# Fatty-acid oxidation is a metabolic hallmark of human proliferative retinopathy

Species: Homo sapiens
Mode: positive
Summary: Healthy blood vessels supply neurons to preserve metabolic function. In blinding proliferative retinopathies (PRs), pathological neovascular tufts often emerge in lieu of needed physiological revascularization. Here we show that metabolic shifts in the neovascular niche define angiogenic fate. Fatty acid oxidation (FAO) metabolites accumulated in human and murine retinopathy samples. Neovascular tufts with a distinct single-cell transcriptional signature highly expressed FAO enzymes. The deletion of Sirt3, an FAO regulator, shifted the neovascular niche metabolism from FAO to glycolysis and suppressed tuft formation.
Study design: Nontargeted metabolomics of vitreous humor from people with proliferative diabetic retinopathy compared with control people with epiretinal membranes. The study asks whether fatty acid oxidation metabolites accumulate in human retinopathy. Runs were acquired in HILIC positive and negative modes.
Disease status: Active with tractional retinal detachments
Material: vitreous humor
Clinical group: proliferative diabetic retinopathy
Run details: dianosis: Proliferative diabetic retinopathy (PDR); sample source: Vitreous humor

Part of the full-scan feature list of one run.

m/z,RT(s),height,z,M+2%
550.628,323,1.2e6,1,7
100.112,323,5.7e5,1,-
209.165,324,1.9e6,1,-
226.111,324,4.3e5,1,14
168.065,324,3.2e5,-,-
222.097,324,2.7e5,-,-
214.085,324,1.9e5,-,-
99.044,324,1.7e5,-,-
125.986,324,1.4e5,-,-
141.001,324,1.8e6,-,-
249.157,324,1.6e6,1,-
334.112,324,7.8e5,-,-
228.172,324,7.6e5,1,-
133.032,324,6.1e5,-,-
227.565,324,2.4e5,-,-
272.233,324,1.7e5,-,-
226.788,324,1.4e5,-,-
522.597,325,3.4e5,1,-
214.084,325,2.2e5,-,-
248.064,325,1.7e5,-,-
265.131,325,1.7e5,-,-
752.559,325,2.2e5,1,-
283.011,325,2.0e5,-,-
395.133,325,1.4e5,-,-
776.558,325,1.4e5,1,-
89.507,326,1.9e5,-,-
291.105,326,1.4e5,-,-
180.088,326,1.6e6,1,-
74.096,326,1.4e6,-,-
364.121,326,5.7e5,-,-
372.066,326,2.1e5,-,-
415.078,326,1.9e5,-,-
748.527,326,1.7e5,1,-
110.060,327,1.2e6,-,-
162.076,327,3.4e5,-,-
389.095,327,3.1e5,1,-
152.057,327,2.6e5,-,-
507.182,327,2.5e5,-,-
724.527,327,2.1e5,1,-
230.248,327,1.4e5,-,-
